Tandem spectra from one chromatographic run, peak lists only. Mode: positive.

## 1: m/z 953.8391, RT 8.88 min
{"m_z": [792.512,791.523,697.360,660.356,659.360,635.240,398.205,216.925,210.102,150.100],
 "abundance": [79,62,100,80,77,65,68,64,69,62]}

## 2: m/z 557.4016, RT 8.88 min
{"m_z": [457.275,411.332,342.818,313.276,289.175,282.187,270.249,246.157,193.197,173.112],
 "abundance": [96,100,94,98,90,100,96,87,87,88]}

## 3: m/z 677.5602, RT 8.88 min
{"m_z": [675.420,573.344,565.252,487.172,481.841,353.118,351.285,334.236,326.846,139.037],
 "abundance": [40,37,64,37,43,45,100,36,47,37]}

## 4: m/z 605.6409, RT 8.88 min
{"m_z": [588.468,587.465,536.273,535.268,534.258,533.255,506.237,460.218,447.214,313.273],
 "abundance": [43,63,40,86,90,100,39,40,39,45]}

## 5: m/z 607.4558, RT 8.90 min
{"m_z": [550.251,536.272,535.268,534.257,533.253,461.230,460.224,447.215,434.245,327.226],
 "abundance": [13,27,100,43,98,20,16,19,13,27]}

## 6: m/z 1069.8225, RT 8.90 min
{"m_z": [537.276,536.274,535.270,534.260,533.251],
 "abundance": [7,37,100,4,10]}

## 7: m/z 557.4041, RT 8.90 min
{"m_z": [554.387,497.916,371.217,313.167,286.111,283.267,276.159,202.089,174.033,115.963],
 "abundance": [84,84,81,77,77,90,76,76,100,95]}

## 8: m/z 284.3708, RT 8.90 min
{"m_z": [266.259,265.249,253.215,247.243,207.175,189.163,153.129,149.130,139.110,123.115],
 "abundance": [42,52,56,36,41,100,36,50,45,35]}

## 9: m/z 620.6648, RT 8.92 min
{"m_z": [619.087,603.475,602.483,595.258,590.261,551.266,550.261,533.246,449.235,336.247],
 "abundance": [62,46,62,37,39,45,100,38,37,34]}

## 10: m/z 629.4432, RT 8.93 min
{"m_z": [611.416,542.251,541.248,540.244,539.240,537.221,524.212,510.201,347.256,307.229],
 "abundance": [3,5,12,45,100,4,4,9,4,4]}

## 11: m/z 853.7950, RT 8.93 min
{"m_z": [851.446,755.502,597.328,498.308,497.309,404.307,380.247,379.247,257.249,203.061],
 "abundance": [20,22,33,44,100,25,40,45,23,20]}

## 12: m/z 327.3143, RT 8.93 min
{"m_z": [325.152,322.086,299.257,284.300,279.222,248.246,233.198,195.171,149.134,141.001],
 "abundance": [59,59,100,63,53,57,74,69,69,57]}

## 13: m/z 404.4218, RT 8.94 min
{"m_z": [402.369,402.286,402.227,386.312,357.224,329.238,327.227,321.213,251.076,163.073],
 "abundance": [51,100,92,49,86,49,49,49,47,49]}

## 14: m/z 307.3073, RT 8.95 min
{"m_z": [305.247,305.157,259.204,241.195,236.167,185.130,163.145,161.134,135.116,105.067],
 "abundance": [100,86,23,17,12,9,10,10,11,17]}

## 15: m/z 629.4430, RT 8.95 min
{"m_z": [627.429,626.309,611.411,541.247,540.245,539.242,537.223,510.206,335.258,313.275],
 "abundance": [11,11,8,9,48,100,7,19,8,8]}

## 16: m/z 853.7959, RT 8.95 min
{"m_z": [598.321,597.330,498.305,497.305,475.322,470.288,415.312,379.246,367.183,313.272],
 "abundance": [79,60,77,97,53,53,53,100,60,67]}

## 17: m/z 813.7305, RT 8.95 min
{"m_z": [812.143,811.460,634.512,536.283,535.285,521.293,519.291,494.317,313.271,131.087],
 "abundance": [32,41,52,42,49,46,100,34,54,40]}

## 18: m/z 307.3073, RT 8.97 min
{"m_z": [305.245,305.158,259.205,241.196,231.205,217.195,163.151,161.130,135.116,107.085],
 "abundance": [100,70,27,29,22,19,16,21,24,15]}

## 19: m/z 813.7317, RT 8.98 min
{"m_z": [810.565,635.450,535.290,519.291,397.330,316.252,257.198,211.216,201.131,121.097],
 "abundance": [29,32,100,77,42,35,30,35,31,44]}

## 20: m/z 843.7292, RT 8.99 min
{"m_z": [841.526,839.498,809.532,808.521,807.521,789.505,499.313,497.306,407.282,329.043],
 "abundance": [67,18,17,56,100,13,15,40,12,14]}

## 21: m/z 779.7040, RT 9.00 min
{"m_z": [777.471,677.393,620.469,469.278,350.296,286.252,243.103,216.925,185.048,158.966],
 "abundance": [100,31,39,49,34,29,34,38,31,31]}

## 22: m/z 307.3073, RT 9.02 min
{"m_z": [305.251,305.157,264.959,250.757,221.154,217.151,202.015,193.055,161.127,149.023],
 "abundance": [70,100,11,11,10,13,11,12,13,19]}

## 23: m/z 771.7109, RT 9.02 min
{"m_z": [611.463,609.447,471.337,333.241,275.196,259.208,226.952,171.119,159.115,121.097],
 "abundance": [93,87,60,55,57,72,100,71,59,72]}

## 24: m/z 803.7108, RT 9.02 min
{"m_z": [801.544,731.471,619.460,609.438,543.358,495.289,461.248,367.267,217.086,147.085],
 "abundance": [40,34,52,34,34,100,41,34,32,32]}

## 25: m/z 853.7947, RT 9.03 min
{"m_z": [851.541,598.313,597.320,569.319,551.281,497.307,457.231,455.263,379.245,265.954],
 "abundance": [39,37,41,39,34,100,39,34,43,35]}

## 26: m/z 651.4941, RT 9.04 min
{"m_z": [602.275,601.281,593.294,591.292,590.285,589.278,562.286,561.285,543.265,474.239],
 "abundance": [11,28,12,39,50,100,30,83,13,12]}

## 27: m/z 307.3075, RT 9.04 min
{"m_z": [305.245,305.157,217.195,204.005,193.047,184.888,171.047,149.029,135.113,110.984],
 "abundance": [9,100,10,9,9,8,10,10,10,10]}

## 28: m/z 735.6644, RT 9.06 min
{"m_z": [733.490,733.416,673.320,507.406,498.302,497.307,426.147,307.223,220.170,208.085],
 "abundance": [29,27,24,30,24,100,24,33,23,23]}

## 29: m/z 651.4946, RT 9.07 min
{"m_z": [649.400,601.276,592.294,591.294,590.283,589.278,565.243,562.286,561.282,515.241],
 "abundance": [10,18,12,31,47,100,16,41,83,11]}

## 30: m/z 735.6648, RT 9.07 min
{"m_z": [497.309,493.383,479.229,477.178,423.351,381.294,335.253,313.270,285.241,261.141],
 "abundance": [100,43,53,40,38,40,77,57,43,83]}

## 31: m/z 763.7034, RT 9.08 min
{"m_z": [761.457,749.504,535.285,469.280,455.269,453.375,452.088,424.342,359.891,313.283],
 "abundance": [52,47,82,100,61,47,60,46,47,45]}

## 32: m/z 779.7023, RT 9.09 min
{"m_z": [762.477,761.479,693.428,612.380,541.294,469.275,385.182,373.108,301.086,185.041],
 "abundance": [29,56,31,32,55,100,39,59,59,41]}

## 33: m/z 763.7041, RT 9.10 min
{"m_z": [761.449,760.460,587.460,537.293,535.283,511.275,470.271,469.278,313.273,285.244],
 "abundance": [23,37,25,22,41,24,44,100,34,36]}

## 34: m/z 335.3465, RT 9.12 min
{"m_z": [333.239,318.321,316.892,209.196,173.128,163.027,132.982,130.157,128.071,119.082],
 "abundance": [100,24,20,23,22,30,23,34,71,20]}

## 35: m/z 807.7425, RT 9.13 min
{"m_z": [805.502,804.569,804.489,803.566,608.494,551.283,498.314,497.307,333.203,313.271],
 "abundance": [79,74,73,38,34,35,100,88,42,50]}

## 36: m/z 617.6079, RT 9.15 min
{"m_z": [615.383,615.334,519.268,361.239,344.220,279.191,278.192,277.210,177.090,95.049],
 "abundance": [33,33,23,100,25,68,24,26,23,24]}

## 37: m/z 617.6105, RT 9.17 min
{"m_z": [615.437,615.338,614.424,614.336,362.235,361.233,280.199,279.190,109.098,95.095],
 "abundance": [35,56,44,44,43,100,39,89,36,41]}

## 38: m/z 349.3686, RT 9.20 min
{"m_z": [347.291,347.253,347.211,347.131,334.232,327.021,218.174,212.079,151.148],
 "abundance": [47,44,78,100,63,76,44,69,73]}

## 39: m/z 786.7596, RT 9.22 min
{"m_z": [783.499,782.504,612.506,611.502,610.502,589.364,467.382,285.254,270.091,213.164],
 "abundance": [34,31,23,35,100,14,14,14,15,14]}

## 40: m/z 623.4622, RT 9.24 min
{"m_z": [605.271,551.262,550.256,535.230,478.235,477.228,463.218,450.241,435.218,151.075],
 "abundance": [13,54,100,13,14,40,12,31,10,9]}

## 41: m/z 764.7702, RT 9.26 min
{"m_z": [746.543,589.520,588.519,570.510,552.498,469.275,300.286,283.286,282.280,264.268],
 "abundance": [13,41,100,14,14,15,11,12,41,21]}

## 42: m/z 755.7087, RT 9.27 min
{"m_z": [753.429,751.492,737.470,632.337,555.318,541.296,385.184,349.230,301.088,201.040],
 "abundance": [41,47,36,37,49,42,100,48,91,45]}

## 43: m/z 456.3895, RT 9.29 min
{"m_z": [453.481,425.340,353.155,338.189,331.185,202.975,147.143,141.135,136.027,135.116],
 "abundance": [73,76,71,81,81,100,87,98,85,84]}

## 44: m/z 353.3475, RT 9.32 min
{"m_z": [351.284,331.304,207.172,195.176,166.999,150.972,135.116,122.074,121.099,97.046],
 "abundance": [50,100,49,55,50,49,59,47,64,63]}

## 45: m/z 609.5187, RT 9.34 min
{"m_z": [607.399,607.292,583.316,581.311,537.312,523.300,522.295,507.275,435.258,421.234],
 "abundance": [45,64,47,86,57,87,100,68,46,93]}

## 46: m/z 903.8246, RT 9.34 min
{"m_z": [885.541,626.265,625.262,607.258,581.283,566.255,565.244,538.254,537.251,503.243],
 "abundance": [41,70,100,68,36,55,81,79,68,67]}

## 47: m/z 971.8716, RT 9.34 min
{"m_z": [953.577,885.508,884.502,883.499,842.509,808.532,731.376,463.154,347.094,226.952],
 "abundance": [43,33,43,100,45,33,94,38,37,41]}

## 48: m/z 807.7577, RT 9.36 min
{"m_z": [805.508,759.458,679.401,678.428,551.282,498.315,497.307,495.290,333.203,313.272],
 "abundance": [100,8,8,15,23,21,48,17,10,8]}

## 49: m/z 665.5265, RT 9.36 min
{"m_z": [663.468,601.277,592.295,591.296,590.280,589.280,562.292,561.285,507.401,313.273],
 "abundance": [14,19,16,58,39,100,27,61,28,17]}

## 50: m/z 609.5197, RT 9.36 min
{"m_z": [582.307,536.307,523.316,522.292,507.264,494.255,493.262,422.241,421.238,419.284],
 "abundance": [53,28,30,60,43,27,38,49,100,37]}

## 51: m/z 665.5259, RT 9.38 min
{"m_z": [602.278,601.278,592.301,591.291,590.283,589.279,575.294,562.286,561.283,507.407],
 "abundance": [13,13,16,34,38,100,13,29,78,19]}

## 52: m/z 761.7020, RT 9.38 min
{"m_z": [603.461,585.453,534.273,533.274,470.279,469.277,335.258,315.192,311.261,285.238],
 "abundance": [26,31,26,74,35,100,24,57,29,27]}

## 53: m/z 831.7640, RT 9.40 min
{"m_z": [813.509,761.477,745.438,744.433,743.429,702.426,647.391,553.310,519.289,413.264],
 "abundance": [30,31,29,66,100,29,22,31,43,24]}

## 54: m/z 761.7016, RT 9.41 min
{"m_z": [747.501,599.420,585.449,533.269,505.383,470.289,469.274,380.308,315.194,311.258],
 "abundance": [24,21,26,29,20,18,100,23,20,21]}

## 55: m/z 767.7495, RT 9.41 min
{"m_z": [763.488,546.427,508.404,507.403,506.392,413.231,314.275,313.274,311.258,173.045],
 "abundance": [16,19,21,100,19,16,17,65,37,14]}

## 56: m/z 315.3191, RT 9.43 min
{"m_z": [313.274,313.236,313.204,312.207,283.265,226.919,201.122,187.058,181.082,122.097],
 "abundance": [72,100,69,72,67,93,85,91,87,81]}

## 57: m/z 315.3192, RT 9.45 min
{"m_z": [313.337,313.210,291.696,283.687,283.178,269.178,208.106,175.012,149.097,144.019],
 "abundance": [62,100,63,52,49,42,48,54,58,55]}

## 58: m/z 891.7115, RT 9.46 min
{"m_z": [889.518,583.257,503.815,497.308,488.230,469.296,384.183,300.061,283.969,187.007],
 "abundance": [25,100,24,33,30,27,28,24,25,26]}

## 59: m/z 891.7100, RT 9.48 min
{"m_z": [635.214,584.251,583.253,455.268,329.027,226.948,209.017,182.979,109.101,100.114],
 "abundance": [74,33,100,30,37,40,26,29,27,27]}

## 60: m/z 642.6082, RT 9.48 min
{"m_z": [640.441,640.403,639.413,631.931,485.762,402.896,335.187,335.085,263.127,178.116],
 "abundance": [53,60,100,41,28,26,26,30,28,28]}

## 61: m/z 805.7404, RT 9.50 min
{"m_z": [803.553,803.491,802.558,801.547,758.452,757.449,676.376,675.370,549.265,497.306],
 "abundance": [22,100,17,11,16,30,20,57,11,18]}

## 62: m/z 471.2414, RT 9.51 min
{"m_z": [469.386,469.296,435.299,404.979,382.259,360.152,288.023,173.111,172.115,135.120],
 "abundance": [31,29,24,21,21,23,29,70,100,23]}

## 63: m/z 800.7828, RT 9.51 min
{"m_z": [758.460,757.449,675.371,625.516,624.516,519.288,501.209,497.304,441.299,335.255],
 "abundance": [19,32,100,21,55,27,17,34,15,19]}

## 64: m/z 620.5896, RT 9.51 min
{"m_z": [618.433,617.477,608.193,416.886,401.934,379.346,364.258,363.247,276.289,133.084],
 "abundance": [100,51,45,40,47,45,43,61,47,40]}

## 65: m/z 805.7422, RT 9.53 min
{"m_z": [803.490,802.555,801.551,676.365,675.368,549.265,499.314,498.310,497.306,331.188],
 "abundance": [42,67,90,64,97,44,38,40,100,53]}

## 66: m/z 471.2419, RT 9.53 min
{"m_z": [469.287,418.423,395.156,368.756,288.032,270.027,220.812,173.116,172.114,116.053],
 "abundance": [28,13,14,13,17,13,13,21,100,42]}

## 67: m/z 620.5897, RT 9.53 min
{"m_z": [618.942,618.434,609.906,603.463,488.866,418.867,408.732,363.249,313.277,201.107],
 "abundance": [68,100,68,70,72,68,80,86,97,70]}

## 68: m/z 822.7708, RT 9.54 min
{"m_z": [820.562,819.485,805.515,804.519,613.475,596.313,534.300,503.372,497.307,109.028],
 "abundance": [67,54,53,67,100,62,50,57,70,55]}

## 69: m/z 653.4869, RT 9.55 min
{"m_z": [567.291,566.285,550.288,549.283,521.290,503.242,465.228,451.206,422.242,421.237],
 "abundance": [31,100,26,53,22,32,28,23,38,22]}

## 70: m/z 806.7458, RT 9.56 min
{"m_z": [804.495,803.559,803.487,802.555,717.418,675.366,549.267,497.305,292.269,243.079],
 "abundance": [73,66,100,66,52,37,56,98,45,62]}

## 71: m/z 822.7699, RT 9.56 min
{"m_z": [819.562,804.515,596.297,578.285,553.232,469.280,425.244,420.271,195.064,147.121],
 "abundance": [70,51,100,62,51,45,46,53,53,49]}

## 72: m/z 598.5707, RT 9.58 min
{"m_z": [596.389,595.913,595.383,529.384,439.239,359.269,338.990,285.242,167.093,161.096],
 "abundance": [48,25,100,17,17,18,22,61,27,18]}

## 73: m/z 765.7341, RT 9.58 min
{"m_z": [763.495,745.508,538.303,537.300,470.282,469.275,362.918,319.217,313.271,285.237],
 "abundance": [27,25,51,38,47,100,44,30,36,21]}

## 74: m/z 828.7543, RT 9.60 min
{"m_z": [825.522,765.508,705.416,641.395,460.229,459.227,393.281,392.276,339.170,285.239],
 "abundance": [26,32,35,47,35,100,24,84,84,21]}

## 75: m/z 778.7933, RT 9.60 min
{"m_z": [763.495,694.420,693.418,603.542,602.535,542.298,541.299,469.276,373.110,282.280],
 "abundance": [22,31,100,22,50,15,41,66,16,21]}

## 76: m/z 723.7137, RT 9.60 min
{"m_z": [564.473,563.467,562.455,561.451,545.454,479.371,335.257,286.246,285.241,261.221],
 "abundance": [34,77,24,35,19,34,49,26,100,45]}

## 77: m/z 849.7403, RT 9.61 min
{"m_z": [804.494,803.488,782.514,781.510,763.500,693.413,575.283,469.275,373.109,259.075],
 "abundance": [29,100,35,88,30,32,27,35,24,22]}

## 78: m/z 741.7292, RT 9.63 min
{"m_z": [651.496,579.462,562.453,561.446,480.373,479.369,439.341,286.247,285.242,229.143],
 "abundance": [21,37,31,46,24,49,50,43,100,43]}

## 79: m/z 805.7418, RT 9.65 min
{"m_z": [803.493,802.555,801.550,677.383,604.462,549.267,498.310,497.309,331.189,313.274],
 "abundance": [23,31,34,12,10,29,27,100,12,16]}

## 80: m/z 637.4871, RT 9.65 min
{"m_z": [620.292,619.292,588.267,587.263,560.272,559.270,549.281,531.237,515.242,473.233],
 "abundance": [19,26,16,25,32,100,24,21,12,14]}

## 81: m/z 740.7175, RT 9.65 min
{"m_z": [723.465,678.491,652.493,651.491,592.449,562.453,439.335,351.254,285.241,229.145],
 "abundance": [49,52,55,54,56,54,50,49,100,45]}

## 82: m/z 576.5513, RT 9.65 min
{"m_z": [574.906,574.418,573.852,573.408,565.912,548.848,439.259,409.260,233.117,227.127],
 "abundance": [45,96,82,100,41,44,42,44,48,43]}

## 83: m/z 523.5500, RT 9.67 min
{"m_z": [521.408,521.324,520.578,520.315,506.388,505.389,411.185,388.847,313.272,267.159],
 "abundance": [28,100,31,20,23,47,22,21,58,44]}

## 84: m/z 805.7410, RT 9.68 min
{"m_z": [803.560,801.548,678.419,677.411,551.278,549.263,498.313,497.310,331.185,313.271],
 "abundance": [14,13,13,18,13,30,22,100,17,26]}

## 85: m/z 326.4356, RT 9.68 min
{"m_z": [324.327,293.241,284.290,258.271,257.265,256.264,233.191,186.179,135.114,114.091],
 "abundance": [4,5,9,7,9,100,4,4,4,5]}

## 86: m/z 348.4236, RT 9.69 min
{"m_z": [346.235,329.200,258.862,229.137,125.059,98.062],
 "abundance": [78,93,85,83,91,100]}

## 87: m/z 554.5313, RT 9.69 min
{"m_z": [552.394,552.368,551.890,551.351,544.389,543.635,543.377,542.879,417.745,232.137],
 "abundance": [42,37,47,100,34,32,41,28,31,29]}

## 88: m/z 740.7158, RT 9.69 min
{"m_z": [723.503,651.497,579.453,561.452,440.342,439.339,351.249,286.243,285.240,229.140],
 "abundance": [26,23,29,34,36,23,27,34,100,24]}

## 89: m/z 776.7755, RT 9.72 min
{"m_z": [763.494,654.385,653.386,602.540,470.284,469.278,439.342,425.172,285.241,264.266],
 "abundance": [5,25,100,7,6,27,6,7,9,5]}

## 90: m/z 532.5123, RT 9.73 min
{"m_z": [530.384,529.881,529.817,529.313,525.299,521.868,521.367,232.128,188.099,177.109],
 "abundance": [46,44,59,80,44,85,100,51,55,58]}

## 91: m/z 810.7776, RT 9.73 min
{"m_z": [808.523,807.527,806.507,554.289,553.298,519.297,498.311,497.312,330.114,265.961],
 "abundance": [43,100,27,25,34,26,24,35,20,23]}

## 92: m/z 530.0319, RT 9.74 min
{"m_z": [528.402,527.321,521.876,521.361,472.742,465.208,356.214,204.989,187.094,172.105],
 "abundance": [45,45,42,67,45,100,74,42,50,43]}

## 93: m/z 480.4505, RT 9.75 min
{"m_z": [477.221,440.166,422.296,420.290,398.305,365.158,358.305,357.301,356.292,307.221],
 "abundance": [36,28,26,72,27,25,36,24,100,24]}

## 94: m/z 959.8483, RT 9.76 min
{"m_z": [957.597,956.544,737.254,681.339,520.242,479.332,335.180,329.248,237.108,158.959],
 "abundance": [53,52,39,100,54,39,40,50,45,48]}

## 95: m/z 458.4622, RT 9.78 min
{"m_z": [418.324,417.323,416.318,399.309,398.308,357.297,356.296,192.069,174.056,132.047],
 "abundance": [11,19,27,33,100,19,35,15,16,11]}

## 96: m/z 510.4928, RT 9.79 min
{"m_z": [508.580,507.327,446.326,363.244,329.254,270.309,257.248,231.126,229.212,158.969],
 "abundance": [100,40,13,11,11,19,34,12,19,11]}

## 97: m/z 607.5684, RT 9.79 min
{"m_z": [605.422,604.399,350.275,311.252,304.225,281.276,279.164,274.213,257.107,117.075],
 "abundance": [100,27,28,28,26,27,28,59,28,26]}

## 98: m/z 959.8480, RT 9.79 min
{"m_z": [957.619,839.435,797.495,786.654,682.346,681.339,599.427,538.617,503.315,299.072],
 "abundance": [39,61,57,37,65,100,46,35,35,35]}

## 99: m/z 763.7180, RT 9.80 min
{"m_z": [761.445,601.445,536.298,535.287,480.313,470.276,469.276,317.206,313.275,285.242],
 "abundance": [18,20,29,39,26,49,100,87,35,32]}

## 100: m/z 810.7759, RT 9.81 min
{"m_z": [808.526,807.520,806.510,790.505,681.418,554.300,498.314,497.305,495.292,313.265],
 "abundance": [72,100,66,18,42,17,20,31,16,17]}

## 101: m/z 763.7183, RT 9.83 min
{"m_z": [585.455,536.293,535.287,470.276,469.278,318.213,317.208,314.277,285.239,226.954],
 "abundance": [21,32,62,51,100,31,38,21,23,20]}

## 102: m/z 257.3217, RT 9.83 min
{"m_z": [247.228,231.222,230.218,229.215,211.201,191.171,187.167,145.125,117.089,95.084],
 "abundance": [23,5,18,100,5,8,7,5,7,7]}

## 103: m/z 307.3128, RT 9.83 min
{"m_z": [305.313,305.243,305.159,230.978,215.018,184.882,145.106,132.094,105.932,95.082],
 "abundance": [10,11,100,11,11,10,10,10,11,10]}

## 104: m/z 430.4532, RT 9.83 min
{"m_z": [402.298,381.424,348.321,311.301,295.943,226.951,211.152,165.058,158.963,149.027],
 "abundance": [27,27,40,33,31,100,25,27,45,26]}

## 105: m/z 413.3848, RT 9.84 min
{"m_z": [411.482,411.352,410.465,226.045,225.047,208.066,201.085,184.066,149.020,108.092],
 "abundance": [68,75,81,74,76,68,100,71,69,69]}

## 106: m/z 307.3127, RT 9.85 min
{"m_z": [305.254,305.157,290.233,264.081,263.070,259.099,158.957,151.111,135.123,135.003],
 "abundance": [5,100,5,5,6,5,6,5,5,5]}

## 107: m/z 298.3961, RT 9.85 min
{"m_z": [293.350,283.198,274.154,257.243,247.230,229.220,219.116,174.920,78.917],
 "abundance": [44,52,43,75,73,100,69,61,75]}

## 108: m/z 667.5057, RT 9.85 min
{"m_z": [649.300,567.293,566.286,565.283,550.286,549.285,522.293,521.284,465.224,422.244],
 "abundance": [40,37,78,39,59,100,39,45,35,60]}

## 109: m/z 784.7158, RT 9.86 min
{"m_z": [782.592,782.513,597.361,460.224,459.224,431.237,340.171,339.166,313.271,184.890],
 "abundance": [22,28,23,31,100,30,28,62,24,28]}

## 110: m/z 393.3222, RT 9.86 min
{"m_z": [391.258,384.235,378.320,362.188,249.089,243.090,222.199,149.023,139.145,119.089],
 "abundance": [53,52,48,54,43,47,52,100,52,60]}

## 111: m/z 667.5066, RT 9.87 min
{"m_z": [649.305,593.275,575.262,567.290,566.290,551.264,549.284,504.246,503.242,422.246],
 "abundance": [46,41,28,41,90,29,100,29,46,37]}

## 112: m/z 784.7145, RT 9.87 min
{"m_z": [781.506,597.363,497.319,478.240,477.235,460.224,459.224,348.253,340.172,339.167],
 "abundance": [12,38,11,18,14,13,55,11,13,100]}

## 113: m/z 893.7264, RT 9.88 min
{"m_z": [765.376,755.374,711.339,655.273,584.247,583.252,401.050,286.981,271.016,270.986],
 "abundance": [26,28,25,44,27,100,26,34,27,67]}

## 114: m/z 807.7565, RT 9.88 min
{"m_z": [805.505,763.510,722.448,721.457,679.392,603.388,583.330,497.308,469.281,413.267],
 "abundance": [92,83,82,78,60,63,63,75,100,77]}

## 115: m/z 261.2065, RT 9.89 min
{"m_z": [259.163,259.116,259.070,131.007],
 "abundance": [71,100,45,60]}

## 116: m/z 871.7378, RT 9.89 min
{"m_z": [854.471,853.480,839.477,838.479,837.483,627.460,612.464,611.462,373.233,353.269],
 "abundance": [29,25,24,35,100,35,33,72,40,25]}

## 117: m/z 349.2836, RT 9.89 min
{"m_z": [347.258,347.183,347.128,309.195,304.270,287.238,281.904,160.130,137.129,119.089],
 "abundance": [31,100,39,45,55,46,43,56,44,41]}

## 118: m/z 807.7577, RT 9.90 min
{"m_z": [805.503,804.486,789.510,762.494,761.478,722.454,721.443,680.408,497.303,469.276],
 "abundance": [100,32,36,40,52,28,43,34,46,64]}

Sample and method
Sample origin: Cyanobacteria
MS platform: maXis
Preparation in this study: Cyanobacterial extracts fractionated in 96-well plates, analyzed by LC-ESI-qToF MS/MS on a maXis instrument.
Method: LC-ESI-qToF MS/MS, maXis
Project: Cyanobacteria
MassIVE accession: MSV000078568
